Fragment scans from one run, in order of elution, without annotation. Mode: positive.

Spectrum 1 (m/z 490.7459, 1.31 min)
{"mz": [110.071, 116.070, 120.081, 129.102, 217.131, 244.129, 245.129, 261.123, 341.182, 360.688, 361.189, 361.691, 488.251],
 "abundance": [7, 10, 4, 7, 4, 8, 7, 5, 7, 100, 42, 8, 7]}

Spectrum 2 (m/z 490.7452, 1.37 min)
{"mz": [84.042, 84.080, 110.071, 116.070, 120.080, 129.101, 217.132, 244.129, 245.128, 261.122, 341.181, 360.687, 361.189, 361.690, 488.251],
 "abundance": [4, 3, 11, 13, 8, 10, 7, 12, 9, 4, 8, 100, 37, 9, 7]}

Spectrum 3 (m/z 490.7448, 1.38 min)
{"mz": [84.044, 84.080, 110.070, 116.070, 120.080, 129.102, 217.133, 229.153, 244.130, 245.129, 261.122, 303.155, 341.181, 360.687, 361.188, 361.690, 488.248],
 "abundance": [4, 3, 7, 13, 8, 7, 6, 5, 13, 11, 4, 3, 10, 100, 38, 7, 9]}

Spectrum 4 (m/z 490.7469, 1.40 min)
{"mz": [84.044, 84.081, 110.070, 116.071, 120.079, 129.102, 147.076, 217.134, 229.155, 244.129, 245.130, 261.124, 341.183, 342.185, 360.688, 361.190, 361.692, 488.251],
 "abundance": [3, 4, 9, 11, 12, 8, 5, 9, 16, 22, 19, 10, 18, 4, 100, 39, 8, 16]}

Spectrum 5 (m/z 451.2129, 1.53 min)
{"mz": [84.079, 110.070, 111.074, 116.068, 120.079, 129.101, 155.091, 181.132, 197.128, 217.132, 244.130, 248.148, 251.144, 261.114, 266.159, 288.148, 306.150, 318.160, 320.152, 324.660, 325.159, 347.685, 348.187, 361.681, 362.185, 377.191, 378.864, 379.684, 380.185, 380.686, 393.682, 394.180, 419.212, 419.722, 420.215, 451.213],
 "abundance": [11, 40, 4, 48, 12, 9, 7, 5, 10, 7, 19, 6, 4, 4, 8, 4, 6, 4, 15, 28, 6, 18, 6, 19, 6, 5, 5, 100, 39, 14, 54, 16, 8, 13, 6, 22]}

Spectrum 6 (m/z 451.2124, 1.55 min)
{"mz": [84.043, 84.080, 110.070, 116.069, 120.080, 129.101, 136.073, 181.132, 197.128, 217.128, 244.129, 245.126, 261.121, 266.118, 266.159, 288.149, 320.147, 324.663, 325.164, 347.684, 348.186, 361.684, 362.186, 363.178, 378.867, 379.684, 380.184, 380.687, 381.184, 393.680, 394.183, 394.680, 419.213, 419.717, 420.220, 451.215],
 "abundance": [5, 5, 39, 41, 5, 9, 6, 8, 7, 7, 14, 4, 4, 4, 6, 8, 12, 18, 7, 22, 7, 24, 8, 5, 5, 100, 45, 10, 4, 34, 16, 5, 12, 16, 6, 24]}

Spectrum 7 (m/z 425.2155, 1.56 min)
{"mz": [84.080, 86.095, 104.052, 107.047, 110.070, 120.079, 129.101, 130.085, 136.073, 147.111, 155.083, 203.102, 217.131, 226.129, 226.155, 240.127, 244.165, 245.128, 245.166, 250.128, 261.121, 262.125, 266.158, 298.153, 312.149, 324.662, 325.161, 328.692, 329.192, 338.845, 339.179, 371.685, 377.192, 385.682, 391.230, 395.200],
 "abundance": [13, 4, 5, 4, 39, 6, 14, 8, 8, 10, 3, 5, 4, 8, 3, 6, 39, 4, 6, 3, 34, 5, 7, 5, 6, 7, 3, 12, 4, 100, 30, 12, 4, 8, 5, 4]}

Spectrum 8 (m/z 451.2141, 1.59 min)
{"mz": [84.079, 110.070, 116.069, 120.079, 129.099, 136.074, 147.074, 155.088, 171.113, 181.132, 183.148, 186.125, 197.126, 217.132, 240.133, 244.128, 245.128, 263.139, 266.154, 288.153, 314.169, 320.154, 345.155, 347.686, 348.190, 361.686, 362.186, 379.686, 380.187, 380.689, 393.682, 394.184, 419.216, 419.720, 420.222, 451.216],
 "abundance": [9, 47, 42, 12, 6, 11, 5, 7, 6, 17, 5, 5, 8, 7, 5, 23, 6, 5, 5, 7, 5, 8, 5, 18, 8, 19, 20, 100, 36, 8, 37, 20, 8, 13, 7, 27]}

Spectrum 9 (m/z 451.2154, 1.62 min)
{"mz": [84.080, 110.070, 116.070, 120.079, 129.101, 136.075, 147.078, 157.098, 181.133, 187.106, 217.120, 240.134, 244.129, 244.162, 245.129, 249.134, 263.139, 266.164, 280.133, 288.152, 320.147, 320.652, 321.144, 338.847, 347.687, 348.188, 361.683, 379.686, 380.186, 380.686, 393.684, 394.185, 394.687, 419.216, 419.719, 451.214],
 "abundance": [5, 34, 33, 9, 6, 7, 4, 4, 15, 4, 9, 4, 34, 5, 9, 4, 4, 5, 6, 9, 10, 5, 4, 3, 18, 11, 16, 100, 38, 17, 35, 11, 4, 9, 8, 23]}

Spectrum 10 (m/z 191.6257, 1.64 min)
{"mz": [83.059, 86.095, 110.070, 111.074, 132.106, 135.090, 138.064, 146.059, 156.072, 166.058, 178.130],
 "abundance": [8, 99, 100, 8, 4, 12, 7, 4, 12, 6, 6]}

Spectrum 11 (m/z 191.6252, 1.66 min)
{"mz": [83.058, 86.095, 87.099, 93.043, 110.069, 111.071, 132.101, 135.091, 138.067, 156.078, 166.060, 178.134],
 "abundance": [5, 100, 8, 6, 90, 7, 4, 5, 9, 11, 11, 3]}

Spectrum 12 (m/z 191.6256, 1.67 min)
{"mz": [83.058, 86.095, 87.096, 93.043, 110.070, 111.073, 132.103, 135.092, 138.064, 156.075, 166.060, 177.054, 178.133],
 "abundance": [5, 100, 4, 5, 95, 8, 4, 7, 7, 5, 15, 4, 7]}

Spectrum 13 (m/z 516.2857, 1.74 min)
{"mz": [86.095, 87.099, 118.084, 129.101, 171.112, 175.107, 288.192, 289.196],
 "abundance": [54, 5, 8, 8, 24, 20, 100, 14]}

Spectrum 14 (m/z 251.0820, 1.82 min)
{"mz": [84.079, 86.093, 110.070, 111.093, 112.088, 120.079, 125.070, 129.101, 130.053, 140.106, 143.085, 145.036, 146.060, 147.060, 155.080, 164.118, 165.096, 166.096, 167.117, 168.119, 172.123, 176.039, 181.074, 185.105, 185.157, 189.137, 190.135, 191.077, 192.101, 193.120, 203.121, 210.968, 231.034, 233.129, 240.196, 251.079],
 "abundance": [7, 19, 22, 8, 8, 7, 18, 10, 12, 7, 8, 7, 17, 13, 9, 7, 6, 7, 8, 6, 8, 8, 10, 11, 7, 24, 7, 14, 7, 7, 8, 6, 6, 6, 7, 100]}

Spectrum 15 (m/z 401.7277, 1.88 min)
{"mz": [84.044, 84.080, 86.096, 110.070, 112.086, 129.102, 130.049, 136.075, 147.076, 155.118, 181.134, 182.130, 183.113, 183.149, 226.118, 227.103, 233.128, 244.130, 245.134, 261.124, 266.171, 271.213, 281.197, 282.184, 299.208, 300.209, 338.848, 339.182, 396.260, 399.272],
 "abundance": [5, 43, 4, 5, 7, 14, 11, 19, 31, 5, 7, 4, 5, 6, 4, 18, 6, 100, 10, 9, 4, 5, 9, 4, 23, 4, 7, 4, 8, 10]}

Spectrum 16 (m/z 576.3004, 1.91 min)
{"mz": [101.070, 110.070, 120.048, 120.080, 155.092, 166.060, 198.121, 207.123, 213.124, 216.097, 217.124, 218.122, 226.118, 229.154, 234.107, 235.119, 245.128, 249.099, 259.136, 266.125, 314.171, 315.171, 331.162, 332.129, 350.138, 363.179, 376.190, 419.720, 420.220, 428.215, 429.220, 468.243, 468.747, 470.238, 573.313, 576.295],
 "abundance": [7, 35, 11, 27, 27, 6, 7, 6, 7, 8, 32, 6, 13, 14, 7, 24, 33, 9, 8, 28, 100, 14, 34, 6, 17, 15, 9, 28, 19, 37, 6, 12, 12, 6, 9, 66]}

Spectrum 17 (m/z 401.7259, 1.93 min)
{"mz": [84.079, 101.106, 115.085, 129.101, 130.049, 136.075, 147.076, 181.132, 183.148, 227.102, 233.128, 244.129, 245.132, 261.123, 266.170, 271.211, 281.196, 282.182, 299.207, 300.210, 396.259],
 "abundance": [30, 4, 4, 13, 9, 15, 28, 7, 6, 14, 5, 100, 11, 8, 4, 3, 6, 4, 22, 3, 11]}

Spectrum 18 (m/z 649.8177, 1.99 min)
{"mz": [84.043, 101.069, 110.071, 155.092, 166.060, 176.082, 193.106, 195.114, 204.076, 207.123, 217.118, 221.102, 235.118, 249.099, 266.125, 276.108, 285.100, 310.140, 314.170, 315.172, 332.656, 349.159, 363.178, 388.167, 388.668, 391.172, 413.159, 493.238, 493.738, 494.238, 524.303, 541.764, 542.266, 542.766, 617.821, 649.817],
 "abundance": [7, 6, 17, 6, 8, 11, 8, 4, 8, 8, 45, 25, 16, 5, 10, 5, 21, 7, 98, 13, 5, 11, 13, 6, 5, 8, 21, 20, 10, 5, 5, 13, 11, 6, 7, 100]}

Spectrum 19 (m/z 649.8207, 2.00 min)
{"mz": [101.069, 110.069, 155.092, 166.060, 176.080, 193.108, 204.076, 207.124, 217.118, 221.103, 235.119, 266.125, 278.142, 285.104, 294.119, 300.147, 310.143, 314.172, 315.173, 332.136, 349.164, 363.179, 388.170, 391.170, 413.160, 479.238, 479.745, 493.238, 493.741, 494.242, 541.765, 542.263, 617.822, 618.320, 647.281, 649.819],
 "abundance": [4, 10, 6, 5, 7, 9, 4, 6, 45, 20, 16, 8, 5, 18, 4, 4, 7, 100, 20, 4, 10, 12, 6, 5, 14, 4, 4, 20, 11, 5, 15, 9, 5, 4, 4, 79]}

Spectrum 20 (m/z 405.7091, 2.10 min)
{"mz": [84.043, 84.079, 86.095, 91.053, 119.048, 120.079, 129.101, 130.049, 136.074, 137.078, 147.043, 147.075, 181.096, 227.102, 239.149, 240.133, 244.128, 245.130, 292.129, 388.685, 391.196, 397.196, 405.710],
 "abundance": [5, 7, 3, 12, 11, 7, 16, 6, 100, 9, 13, 11, 12, 4, 4, 3, 36, 5, 5, 3, 6, 3, 5]}

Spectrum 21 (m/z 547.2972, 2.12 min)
{"mz": [84.042, 86.094, 110.068, 111.071, 130.047, 136.073, 137.068, 138.068, 147.073, 165.062, 166.061, 173.125, 183.073, 193.057, 201.120, 202.123, 209.100, 217.077, 227.110, 234.104, 235.106, 314.200, 315.203, 347.186, 348.185, 401.232, 405.706, 406.204, 415.203, 443.196, 461.205, 532.242, 533.244, 547.296],
 "abundance": [3, 30, 67, 3, 8, 5, 22, 3, 21, 17, 3, 26, 5, 13, 28, 3, 4, 6, 22, 47, 4, 17, 3, 20, 4, 10, 5, 5, 4, 8, 7, 100, 20, 10]}

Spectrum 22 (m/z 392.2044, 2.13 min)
{"mz": [86.092, 110.066, 116.066, 136.070, 182.076, 183.143, 184.145, 211.137, 212.139, 249.148, 295.155, 392.205],
 "abundance": [24, 7, 3, 9, 4, 100, 11, 62, 5, 4, 16, 35]}

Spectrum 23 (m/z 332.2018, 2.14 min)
{"mz": [86.091, 87.094, 118.079, 142.116, 173.120, 185.156, 186.157, 187.135, 188.138, 197.120, 201.115, 213.149, 215.128, 216.131, 219.124, 220.125, 221.093, 231.159, 249.088, 306.106, 314.193, 332.201],
 "abundance": [100, 5, 10, 8, 8, 27, 4, 47, 4, 5, 6, 13, 52, 7, 74, 8, 3, 6, 3, 3, 4, 6]}

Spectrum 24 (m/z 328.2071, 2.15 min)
{"mz": [84.076, 86.092, 104.047, 129.096, 136.069, 169.126, 175.080, 185.156, 186.160, 197.118, 203.077, 213.149, 215.128, 229.143, 230.145, 231.158, 244.153, 328.207],
 "abundance": [4, 29, 9, 3, 9, 11, 6, 37, 3, 14, 4, 17, 4, 100, 14, 9, 5, 24]}

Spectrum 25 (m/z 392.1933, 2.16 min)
{"mz": [83.053, 84.038, 84.074, 86.090, 91.047, 104.044, 110.063, 116.063, 119.041, 120.071, 129.093, 136.067, 137.069, 143.107, 164.061, 181.085, 183.137, 184.140, 211.130, 212.133, 217.113, 244.150, 249.144, 250.146, 251.137, 277.138, 279.126, 295.147, 305.135, 376.173, 392.194],
 "abundance": [4, 4, 11, 34, 3, 3, 22, 45, 6, 7, 5, 60, 5, 4, 13, 5, 100, 9, 49, 6, 3, 13, 58, 6, 3, 18, 6, 14, 7, 5, 31]}

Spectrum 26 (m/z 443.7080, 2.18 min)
{"mz": [84.073, 86.089, 110.062, 129.092, 136.064, 147.064, 155.079, 162.089, 166.048, 181.083, 183.135, 199.092, 207.107, 217.101, 218.104, 235.100, 236.103, 244.107, 263.092, 266.104, 273.141, 279.115, 287.139, 296.135, 314.146, 315.148, 321.664, 322.165, 328.668, 335.660, 336.162, 339.177, 363.148, 364.149, 391.140, 434.704],
 "abundance": [12, 27, 34, 11, 25, 7, 9, 11, 16, 9, 9, 9, 19, 89, 9, 91, 13, 7, 8, 11, 26, 9, 15, 13, 100, 15, 6, 7, 8, 30, 12, 8, 39, 7, 11, 6]}

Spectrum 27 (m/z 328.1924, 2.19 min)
{"mz": [86.088, 104.042, 136.063, 169.117, 197.110, 229.133, 230.136, 328.193],
 "abundance": [6, 4, 11, 9, 15, 100, 13, 23]}

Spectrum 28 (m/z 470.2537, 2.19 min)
{"mz": [84.036, 86.088, 98.050, 127.074, 130.037, 147.062, 155.067, 169.118, 170.120, 171.095, 183.132, 184.136, 197.110, 211.124, 212.127, 226.133, 244.106, 244.143, 254.125, 260.136, 261.139, 268.141, 302.143, 303.145, 324.199, 325.200, 339.208, 340.211, 357.180, 358.183, 359.160, 367.200, 368.202, 454.222, 468.238, 470.254],
 "abundance": [3, 22, 3, 9, 12, 23, 12, 18, 2, 2, 32, 4, 8, 29, 3, 3, 2, 2, 5, 14, 2, 8, 28, 3, 12, 2, 17, 3, 42, 7, 9, 14, 2, 2, 5, 100]}

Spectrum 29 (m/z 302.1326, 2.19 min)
{"mz": [84.035, 84.073, 85.038, 86.087, 91.045, 98.050, 101.061, 102.045, 110.060, 112.064, 115.074, 116.058, 119.038, 120.068, 126.043, 129.090, 130.037, 131.041, 136.062, 137.063, 143.104, 147.063, 166.080, 169.118, 197.110, 198.111, 215.108, 227.082, 228.085, 233.106, 234.110, 244.106, 245.108, 261.100, 262.104, 278.125],
 "abundance": [55, 11, 3, 9, 3, 10, 8, 7, 5, 3, 9, 9, 5, 5, 5, 8, 66, 5, 71, 12, 3, 25, 3, 37, 100, 16, 19, 36, 6, 32, 5, 79, 13, 35, 6, 4]}

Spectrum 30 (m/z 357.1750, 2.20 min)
{"mz": [84.034, 84.071, 86.086, 87.090, 101.058, 101.096, 102.043, 110.059, 115.073, 120.066, 129.051, 129.088, 130.036, 130.090, 148.044, 149.046, 181.115, 183.129, 197.108, 198.103, 200.156, 210.137, 211.125, 213.125, 226.094, 227.098, 227.119, 228.146, 261.115, 261.147, 294.148, 322.142, 325.187, 339.166, 340.169, 342.213],
 "abundance": [55, 43, 100, 6, 7, 4, 25, 5, 24, 4, 4, 88, 28, 6, 73, 4, 8, 11, 8, 13, 4, 13, 4, 20, 68, 6, 10, 13, 17, 6, 5, 11, 7, 27, 5, 15]}

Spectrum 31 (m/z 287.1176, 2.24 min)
{"mz": [112.069, 113.053, 116.052, 117.055, 120.062, 127.067, 142.076, 155.057, 156.071, 157.084, 169.082, 186.107, 197.073, 214.097, 215.100, 217.100],
 "abundance": [13, 6, 100, 6, 13, 14, 39, 7, 5, 4, 15, 19, 6, 68, 8, 3]}

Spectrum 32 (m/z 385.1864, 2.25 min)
{"mz": [84.068, 86.082, 110.054, 116.052, 127.066, 155.058, 156.058, 171.088, 183.121, 215.106, 216.109, 240.134, 268.125, 272.119, 273.123, 339.188, 363.124, 385.186],
 "abundance": [3, 20, 7, 5, 39, 58, 4, 5, 4, 100, 9, 16, 23, 35, 4, 5, 4, 17]}

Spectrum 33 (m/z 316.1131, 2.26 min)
{"mz": [84.029, 84.066, 86.081, 102.038, 104.035, 110.052, 112.068, 115.067, 120.060, 129.080, 130.027, 140.059, 141.079, 147.051, 183.093, 183.116, 185.060, 188.063, 195.044, 200.118, 202.058, 213.052, 227.074, 229.116, 230.121, 240.096, 244.093, 255.067, 272.090, 273.090, 292.114],
 "abundance": [14, 8, 12, 5, 20, 4, 14, 4, 10, 18, 10, 4, 3, 4, 11, 5, 3, 22, 5, 21, 6, 12, 10, 39, 4, 8, 4, 7, 100, 10, 3]}

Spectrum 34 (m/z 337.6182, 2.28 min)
{"mz": [84.028, 120.058, 130.026, 136.050, 143.092, 144.095, 147.050, 166.058, 171.081, 227.062, 233.086, 244.085, 245.088, 261.075, 268.115],
 "abundance": [8, 3, 19, 12, 82, 5, 22, 3, 21, 11, 17, 100, 10, 15, 4]}

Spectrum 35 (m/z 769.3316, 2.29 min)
{"mz": [127.061, 155.051, 215.097, 216.099, 272.107, 385.169, 386.172],
 "abundance": [5, 9, 57, 7, 17, 100, 19]}

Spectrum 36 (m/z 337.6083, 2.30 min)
{"mz": [84.026, 130.022, 136.046, 143.087, 144.090, 147.045, 171.077, 227.054, 233.079, 244.078, 245.081, 261.069, 268.110],
 "abundance": [8, 17, 9, 76, 5, 20, 17, 11, 20, 100, 12, 14, 4]}

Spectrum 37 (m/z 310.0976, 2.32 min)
{"mz": [84.061, 104.029, 105.030, 106.024, 120.053, 129.072, 130.057, 147.079, 199.071, 217.085, 226.104, 244.111, 245.093, 286.102, 310.097],
 "abundance": [11, 77, 4, 3, 11, 8, 7, 15, 4, 14, 9, 100, 13, 7, 4]}

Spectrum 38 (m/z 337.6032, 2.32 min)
{"mz": [84.024, 84.061, 86.075, 100.051, 104.029, 110.045, 115.058, 116.042, 120.053, 129.073, 130.020, 136.043, 143.085, 144.087, 147.043, 156.043, 157.097, 171.074, 172.079, 183.107, 188.034, 226.066, 227.053, 229.104, 233.077, 234.080, 244.074, 244.109, 245.076, 246.076, 261.064, 268.108, 272.070, 272.106, 273.096, 301.117],
 "abundance": [8, 9, 19, 4, 5, 10, 5, 4, 13, 19, 23, 15, 92, 6, 23, 5, 7, 17, 4, 3, 4, 4, 14, 8, 25, 5, 100, 5, 15, 4, 16, 5, 5, 4, 4, 5]}

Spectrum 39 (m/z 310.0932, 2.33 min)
{"mz": [84.060, 86.074, 101.082, 104.027, 105.029, 106.023, 116.042, 120.051, 129.071, 130.055, 147.077, 199.068, 217.082, 226.101, 238.070, 244.107, 245.072, 245.093, 279.050, 286.098],
 "abundance": [20, 5, 3, 80, 5, 4, 12, 23, 14, 9, 19, 4, 16, 9, 3, 100, 12, 12, 4, 7]}

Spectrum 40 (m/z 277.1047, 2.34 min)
{"mz": [84.023, 84.060, 86.075, 87.079, 98.036, 101.046, 102.030, 115.059, 116.041, 120.051, 126.023, 129.071, 130.018, 131.021, 136.041, 137.037, 147.040, 169.093, 181.089, 183.105, 184.108, 190.093, 197.081, 197.119, 198.083, 211.094, 212.095, 215.086, 227.048, 228.050, 244.070, 245.075, 264.143],
 "abundance": [52, 13, 78, 4, 8, 9, 6, 9, 4, 4, 4, 11, 57, 4, 3, 5, 27, 24, 3, 39, 6, 11, 23, 4, 4, 100, 15, 6, 34, 4, 67, 10, 4]}

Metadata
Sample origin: Klebsiella pneumoniae
Acquired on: maXis 4G
Preparation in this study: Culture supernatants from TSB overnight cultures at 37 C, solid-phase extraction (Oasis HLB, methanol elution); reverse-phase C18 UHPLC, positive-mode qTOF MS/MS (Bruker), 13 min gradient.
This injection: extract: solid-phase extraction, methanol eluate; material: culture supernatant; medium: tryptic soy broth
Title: AMG Bloom Attack
